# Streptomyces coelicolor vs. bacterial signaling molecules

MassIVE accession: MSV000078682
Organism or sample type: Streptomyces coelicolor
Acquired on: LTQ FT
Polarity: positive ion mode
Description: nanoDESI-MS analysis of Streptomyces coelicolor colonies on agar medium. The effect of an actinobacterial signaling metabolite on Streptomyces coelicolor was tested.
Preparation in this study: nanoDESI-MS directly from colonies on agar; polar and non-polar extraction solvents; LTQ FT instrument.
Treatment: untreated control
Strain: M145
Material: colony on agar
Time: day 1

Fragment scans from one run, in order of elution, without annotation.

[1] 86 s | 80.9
- 60.8; 32
- 69.7; 100
- 78.8; 48

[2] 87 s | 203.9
- 73.8; 100
- 74.8; 10
- 85.9; 14
- 112.8; 18
- 125.9; 16
- 134.8; 32
- 142.9; 47
- 147.0; 17
- 156.9; 10
- 158.1; 8
- 162.0; 8
- 175.0; 12
- 183.0; 8
- 185.0; 62
- 186.0; 64
- 187.0; 14
- 189.0; 9
- 191.9; 22

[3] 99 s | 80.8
- 60.8; 17
- 69.7; 100
- 78.8; 46

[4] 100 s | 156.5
- 73.8; 13
- 96.7; 6
- 109.9; 12
- 111.9; 100
- 112.9; 5
- 129.8; 4
- 138.0; 6
- 139.0; 4

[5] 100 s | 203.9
- 69.9; 8
- 73.9; 100
- 85.8; 9
- 112.8; 20
- 125.9; 12
- 134.8; 44
- 142.9; 49
- 146.9; 10
- 157.0; 13
- 168.0; 14
- 176.0; 9
- 183.1; 14
- 185.0; 77
- 185.9; 65
- 187.0; 10
- 188.6; 12
- 191.9; 23
- 192.7; 25

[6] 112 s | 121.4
- 78.9; 13
- 92.8; 100
- 93.9; 11
- 102.9; 4
- 103.9; 10
- 104.9; 32
- 109.2; 5
- 109.8; 6

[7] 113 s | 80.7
- 60.8; 16
- 69.9; 100
- 78.8; 35

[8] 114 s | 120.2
- 57.8; 18
- 58.8; 44
- 59.8; 20
- 71.8; 4
- 72.9; 10
- 73.8; 71
- 101.0; 6
- 101.8; 100
- 107.7; 4

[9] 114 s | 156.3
- 73.9; 13
- 96.8; 5
- 109.9; 11
- 111.9; 100
- 112.9; 5
- 129.8; 4
- 136.9; 7
- 137.9; 7

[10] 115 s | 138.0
- 57.0; 14
- 66.0; 5
- 78.5; 4
- 80.9; 60
- 81.9; 44
- 92.9; 17
- 94.8; 100
- 96.0; 56
- 96.8; 5
- 108.9; 35
- 109.9; 25
- 111.0; 13
- 118.9; 4
- 120.9; 12

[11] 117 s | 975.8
- 744.9; 14
- 847.9; 18
- 875.7; 22
- 907.0; 24
- 909.7; 19
- 913.3; 27
- 924.8; 30
- 927.9; 23
- 929.3; 22
- 930.3; 33
- 931.7; 18
- 936.7; 29
- 942.6; 16
- 951.9; 14
- 952.9; 15
- 956.2; 53
- 957.5; 100
- 959.5; 34

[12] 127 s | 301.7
- 152.0; 13
- 166.0; 9
- 170.9; 8
- 171.9; 58
- 201.0; 8
- 203.2; 9
- 232.9; 28
- 241.0; 6
- 245.1; 100
- 246.1; 21
- 254.8; 31
- 260.1; 9
- 267.5; 6
- 271.4; 6
- 283.0; 43
- 284.1; 23
- 284.9; 7
- 293.1; 7

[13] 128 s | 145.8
- 84.8; 7
- 96.9; 52
- 97.9; 12
- 98.8; 34
- 100.8; 8
- 101.8; 8
- 102.9; 15
- 103.8; 100
- 104.9; 6
- 117.0; 15
- 118.0; 10
- 121.8; 37
- 122.8; 6
- 126.9; 82
- 127.9; 19
- 128.9; 8

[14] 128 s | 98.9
- 52.9; 8
- 55.9; 14
- 56.9; 42
- 58.0; 21
- 68.9; 100
- 69.9; 49
- 70.9; 21
- 80.9; 27

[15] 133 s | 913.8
- 631.9; 17
- 805.6; 21
- 814.7; 21
- 845.9; 18
- 846.8; 36
- 852.7; 33
- 866.3; 29
- 867.6; 20
- 873.9; 18
- 878.4; 35
- 882.8; 17
- 884.1; 28
- 888.0; 26
- 890.2; 44
- 891.0; 28
- 894.2; 100
- 895.2; 82
- 896.3; 36

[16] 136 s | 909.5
- 566.3; 22
- 823.2; 27
- 827.0; 25
- 840.0; 53
- 841.0; 41
- 848.7; 20
- 856.4; 19
- 861.9; 47
- 862.8; 60
- 863.8; 32
- 869.5; 22
- 878.3; 31
- 883.4; 34
- 886.2; 41
- 890.4; 100
- 891.2; 24
- 891.9; 36
- 893.4; 34

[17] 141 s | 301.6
- 151.9; 19
- 164.9; 6
- 171.0; 22
- 171.9; 63
- 172.9; 9
- 189.1; 9
- 201.0; 11
- 212.1; 9
- 232.8; 41
- 240.9; 18
- 245.0; 100
- 245.9; 16
- 254.9; 31
- 256.0; 7
- 273.6; 7
- 283.0; 42
- 284.2; 41
- 292.0; 11

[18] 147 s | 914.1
- 570.1; 19
- 716.5; 18
- 741.6; 17
- 750.1; 31
- 765.0; 29
- 831.9; 19
- 845.0; 28
- 866.9; 36
- 867.6; 25
- 869.6; 27
- 883.9; 16
- 885.7; 26
- 890.9; 40
- 892.0; 27
- 894.8; 100
- 895.7; 27
- 896.4; 23
- 897.1; 28

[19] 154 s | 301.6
- 152.1; 8
- 170.9; 6
- 172.0; 73
- 185.1; 6
- 200.4; 9
- 203.0; 18
- 228.2; 6
- 232.8; 40
- 234.2; 8
- 240.3; 10
- 245.0; 100
- 246.1; 10
- 255.0; 37
- 270.9; 6
- 278.8; 6
- 283.1; 40
- 284.2; 30
- 285.2; 14

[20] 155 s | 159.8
- 90.8; 100
- 98.9; 5
- 112.9; 79
- 113.9; 6
- 116.9; 13
- 140.9; 5

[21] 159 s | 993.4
- 385.0; 9
- 475.3; 22
- 541.2; 22
- 650.2; 19
- 812.0; 8
- 813.4; 16
- 855.6; 25
- 912.8; 11
- 920.3; 14
- 946.0; 100
- 947.0; 34
- 958.1; 18
- 971.2; 31
- 973.3; 12
- 973.9; 8
- 974.4; 16
- 975.4; 40
- 976.8; 18

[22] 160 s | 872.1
- 734.7; 100
- 772.5; 15
- 781.2; 17
- 803.0; 65
- 803.8; 21
- 804.6; 31
- 824.8; 88
- 825.3; 15
- 826.0; 18
- 827.4; 45
- 833.7; 53
- 837.5; 19
- 840.0; 27
- 840.7; 14
- 848.8; 33
- 850.2; 15
- 852.7; 75
- 853.6; 67

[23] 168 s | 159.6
- 90.8; 100
- 98.8; 5
- 99.8; 4
- 112.9; 74
- 113.9; 6
- 116.9; 12
- 140.9; 5

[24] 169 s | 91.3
- 60.8; 17
- 62.4; 5
- 63.0; 5
- 72.0; 100
- 73.0; 28
- 78.8; 10
- 87.8; 8

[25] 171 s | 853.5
- 585.3; 17
- 707.3; 16
- 766.0; 16
- 783.8; 19
- 785.0; 52
- 786.0; 33
- 792.6; 16
- 793.9; 39
- 802.6; 21
- 806.0; 43
- 806.9; 62
- 821.3; 22
- 827.2; 22
- 829.4; 68
- 834.1; 20
- 835.0; 100
- 836.0; 53
- 839.3; 13

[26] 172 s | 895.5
- 552.1; 9
- 689.8; 9
- 757.9; 100
- 758.9; 24
- 780.0; 7
- 825.8; 47
- 826.8; 44
- 828.0; 17
- 845.3; 5
- 847.7; 33
- 848.4; 23
- 849.1; 30
- 861.1; 8
- 871.4; 19
- 876.2; 32
- 877.2; 25
- 878.1; 18
- 879.9; 10

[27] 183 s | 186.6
- 81.9; 8
- 112.8; 6
- 123.0; 5
- 140.0; 8
- 141.0; 6
- 141.9; 7
- 142.9; 8
- 144.8; 14
- 150.0; 4
- 151.1; 6
- 155.9; 4
- 158.0; 11
- 159.0; 5
- 167.9; 62
- 168.9; 100

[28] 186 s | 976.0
- 702.8; 20
- 770.6; 14
- 838.0; 39
- 838.7; 71
- 905.7; 15
- 906.4; 39
- 906.9; 17
- 911.0; 18
- 928.0; 25
- 928.8; 100
- 951.5; 25
- 952.4; 16
- 953.1; 40
- 956.5; 26
- 957.2; 38
- 958.0; 23
- 959.2; 17
- 960.2; 19

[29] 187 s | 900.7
- 762.9; 100
- 763.7; 73
- 777.1; 19
- 814.6; 29
- 831.0; 46
- 831.9; 29
- 833.0; 43
- 844.0; 19
- 852.9; 85
- 854.0; 71
- 866.0; 61
- 868.2; 29
- 876.2; 47
- 877.3; 39
- 881.3; 57
- 881.9; 83
- 882.7; 41
- 883.7; 32

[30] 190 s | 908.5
- 634.8; 14
- 702.7; 14
- 770.7; 100
- 771.8; 18
- 838.8; 59
- 839.9; 17
- 849.2; 16
- 849.8; 12
- 858.7; 11
- 860.9; 76
- 861.7; 16
- 865.5; 14
- 873.7; 10
- 874.8; 13
- 875.3; 16
- 884.8; 19
- 889.5; 32
- 890.4; 10

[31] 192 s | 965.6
- 622.0; 10
- 622.8; 11
- 827.8; 17
- 828.8; 57
- 829.8; 11
- 895.8; 25
- 896.5; 32
- 897.3; 14
- 897.9; 10
- 907.6; 9
- 916.2; 8
- 917.8; 100
- 918.9; 60
- 928.8; 8
- 931.2; 9
- 945.7; 32
- 946.6; 30
- 947.4; 19

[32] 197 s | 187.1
- 142.8; 12
- 144.9; 8
- 145.8; 7
- 151.0; 5
- 157.9; 5
- 158.9; 4
- 167.9; 28
- 168.9; 100

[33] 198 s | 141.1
- 70.0; 22
- 95.4; 9
- 96.0; 38
- 99.0; 12
- 113.1; 100
- 114.1; 10
- 123.0; 13
- 124.1; 16

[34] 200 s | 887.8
- 750.8; 100
- 818.3; 36
- 818.9; 51
- 819.9; 40
- 822.8; 23
- 835.2; 15
- 840.2; 57
- 840.9; 90
- 843.5; 16
- 852.7; 42
- 853.4; 27
- 854.4; 28
- 856.2; 15
- 856.9; 16
- 867.9; 40
- 868.9; 37
- 869.8; 40
- 870.8; 43

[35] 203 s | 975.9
- 702.6; 17
- 770.7; 17
- 837.9; 32
- 838.7; 86
- 839.7; 19
- 905.8; 18
- 906.7; 62
- 911.0; 15
- 928.0; 33
- 928.9; 100
- 929.7; 17
- 936.8; 14
- 941.3; 13
- 951.8; 19
- 952.5; 13
- 955.8; 27
- 956.7; 25
- 957.5; 32

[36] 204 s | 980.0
- 841.7; 7
- 842.2; 8
- 842.7; 22
- 909.8; 29
- 910.7; 23
- 911.8; 12
- 929.3; 7
- 931.9; 37
- 932.8; 100
- 933.9; 13
- 936.4; 10
- 944.3; 6
- 945.7; 7
- 946.9; 14
- 955.0; 8
- 955.5; 9
- 960.8; 16
- 961.5; 8

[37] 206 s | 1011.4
- 668.1; 17
- 669.3; 19
- 874.7; 20
- 918.4; 13
- 942.0; 18
- 944.0; 14
- 945.7; 13
- 946.9; 15
- 963.6; 100
- 964.3; 27
- 965.0; 49
- 976.4; 13
- 983.1; 22
- 986.2; 16
- 986.8; 20
- 987.5; 16
- 992.2; 45
- 993.1; 24

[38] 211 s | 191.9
- 118.9; 12
- 122.9; 6
- 146.9; 6
- 149.8; 17
- 172.9; 41
- 173.9; 100
- 174.8; 20

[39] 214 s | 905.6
- 561.9; 13
- 563.2; 11
- 767.8; 100
- 768.9; 46
- 770.0; 6
- 835.9; 34
- 836.7; 46
- 837.7; 27
- 857.9; 62
- 858.9; 91
- 872.0; 8
- 875.2; 7
- 881.3; 9
- 882.4; 9
- 886.3; 27
- 887.1; 48
- 887.8; 15
- 889.9; 16

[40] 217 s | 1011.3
- 667.8; 13
- 873.0; 12
- 873.8; 23
- 874.9; 15
- 937.6; 12
- 941.8; 20
- 942.6; 14
- 963.7; 100
- 964.7; 54
- 973.7; 19
- 976.4; 16
- 977.5; 13
- 978.4; 11
- 986.7; 33
- 988.1; 14
- 991.7; 18
- 992.4; 22
- 993.2; 12

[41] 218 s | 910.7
- 705.6; 14
- 772.8; 68
- 773.8; 100
- 840.8; 53
- 841.8; 52
- 842.8; 19
- 862.7; 100
- 863.8; 79
- 864.9; 38
- 876.2; 26
- 877.7; 14
- 878.8; 21
- 886.5; 47
- 887.6; 25
- 891.0; 39
- 891.7; 25
- 892.3; 17
- 893.4; 22

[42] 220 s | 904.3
- 561.0; 7
- 631.1; 7
- 766.8; 58
- 767.8; 24
- 813.2; 6
- 834.9; 47
- 835.7; 21
- 856.8; 100
- 857.7; 30
- 858.3; 12
- 869.6; 12
- 871.1; 5
- 874.2; 6
- 879.8; 27
- 880.7; 7
- 885.0; 19
- 885.8; 22
- 887.2; 24

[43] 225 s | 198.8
- 154.1; 26
- 162.9; 25
- 179.9; 100
- 180.9; 15

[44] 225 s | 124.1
- 56.9; 10
- 67.0; 12
- 73.9; 5
- 78.9; 10
- 79.9; 6
- 80.9; 91
- 81.8; 11
- 83.0; 11
- 94.8; 65
- 96.0; 9
- 97.0; 6
- 104.9; 15
- 105.9; 20
- 106.8; 100
- 111.2; 4
- 111.9; 18
- 113.0; 13
- 114.8; 5

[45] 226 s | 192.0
- 62.9; 4
- 100.9; 4
- 118.9; 18
- 122.8; 7
- 146.9; 7
- 149.8; 20
- 150.8; 4
- 163.9; 5
- 172.9; 42
- 173.9; 100
- 174.9; 24

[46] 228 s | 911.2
- 568.0; 12
- 773.7; 61
- 774.9; 23
- 838.7; 6
- 841.8; 28
- 842.9; 27
- 863.8; 100
- 864.8; 37
- 874.0; 6
- 875.8; 6
- 876.5; 15
- 881.5; 8
- 886.8; 9
- 887.4; 19
- 889.3; 7
- 892.1; 15
- 893.1; 20
- 894.0; 6

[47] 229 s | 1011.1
- 667.0; 18
- 668.0; 36
- 669.1; 18
- 872.9; 40
- 873.8; 32
- 874.8; 45
- 941.2; 23
- 941.8; 18
- 945.6; 17
- 963.1; 54
- 963.8; 100
- 964.8; 51
- 985.9; 15
- 986.7; 31
- 987.6; 45
- 991.2; 16
- 991.8; 31
- 992.5; 28

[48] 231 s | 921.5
- 578.0; 16
- 783.8; 39
- 784.7; 51
- 840.2; 12
- 851.9; 59
- 852.7; 31
- 853.5; 14
- 873.7; 100
- 874.8; 66
- 886.0; 10
- 886.5; 14
- 887.2; 28
- 887.9; 19
- 897.4; 15
- 898.6; 23
- 901.7; 17
- 902.7; 56
- 903.4; 44

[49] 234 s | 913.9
- 570.0; 10
- 640.9; 8
- 776.7; 52
- 778.1; 13
- 844.0; 7
- 844.8; 70
- 845.8; 16
- 847.4; 6
- 852.6; 7
- 855.2; 9
- 865.8; 10
- 866.8; 100
- 867.8; 19
- 878.3; 9
- 880.9; 9
- 894.4; 22
- 895.0; 22
- 896.0; 12

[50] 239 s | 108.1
- 66.8; 4
- 78.8; 100
- 79.9; 15
- 80.9; 15
- 88.9; 25
- 89.8; 6
- 90.9; 54
- 92.8; 86
- 95.3; 13
- 96.3; 11

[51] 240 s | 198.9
- 154.1; 28
- 162.9; 26
- 179.9; 100
- 180.9; 21

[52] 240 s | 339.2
- 184.1; 4
- 198.2; 5
- 212.1; 7
- 226.1; 7
- 240.2; 7
- 254.3; 7
- 268.2; 7
- 270.9; 6
- 282.2; 5
- 303.2; 48
- 304.3; 11
- 321.3; 100
- 322.2; 18

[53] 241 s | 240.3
- 83.0; 4
- 111.0; 7
- 128.0; 7
- 135.0; 5
- 139.2; 4
- 149.1; 7
- 170.1; 8
- 184.3; 10
- 205.2; 47
- 223.1; 100

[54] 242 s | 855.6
- 485.0; 23
- 512.1; 7
- 582.6; 13
- 650.7; 21
- 663.1; 10
- 707.1; 30
- 708.1; 8
- 718.0; 27
- 718.7; 100
- 771.0; 8
- 785.8; 18
- 786.6; 76
- 787.8; 19
- 807.9; 9
- 808.7; 67
- 821.2; 10
- 835.9; 11
- 836.8; 22

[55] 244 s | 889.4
- 545.9; 13
- 547.1; 17
- 616.0; 22
- 751.8; 63
- 752.8; 63
- 819.8; 50
- 820.8; 55
- 824.8; 10
- 841.8; 100
- 842.8; 76
- 844.0; 11
- 854.3; 16
- 854.9; 22
- 855.6; 13
- 856.5; 17
- 870.1; 36
- 871.0; 27
- 871.8; 12

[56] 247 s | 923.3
- 650.7; 13
- 718.8; 13
- 763.3; 6
- 785.7; 67
- 786.7; 95
- 816.0; 7
- 819.2; 6
- 853.6; 28
- 854.2; 20
- 854.7; 28
- 875.8; 100
- 876.8; 54
- 880.2; 9
- 888.3; 9
- 889.3; 14
- 899.4; 29
- 903.9; 40
- 904.9; 46

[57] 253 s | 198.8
- 154.0; 17
- 162.9; 27
- 180.0; 100
- 181.0; 15

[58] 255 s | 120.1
- 57.9; 29
- 58.8; 76
- 59.8; 35
- 72.0; 9
- 72.8; 20
- 73.8; 46
- 77.8; 14
- 90.9; 15
- 98.9; 8
- 101.0; 29
- 101.9; 100
- 103.0; 7
- 107.7; 20
- 119.9; 5

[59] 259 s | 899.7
- 556.1; 20
- 626.9; 14
- 762.0; 11
- 762.7; 46
- 763.7; 39
- 816.6; 8
- 830.7; 31
- 835.2; 11
- 842.3; 7
- 848.9; 7
- 851.9; 22
- 852.7; 100
- 853.7; 47
- 866.4; 12
- 871.8; 8
- 875.5; 11
- 881.3; 13
- 882.0; 8

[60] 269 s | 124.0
- 56.7; 18
- 66.9; 6
- 78.9; 7
- 80.9; 76
- 81.8; 41
- 82.9; 25
- 94.9; 46
- 96.0; 9
- 99.9; 6
- 100.8; 22
- 102.9; 7
- 104.9; 26
- 105.8; 26
- 106.9; 100
- 111.3; 45
- 111.9; 42
- 112.5; 6
- 114.4; 15
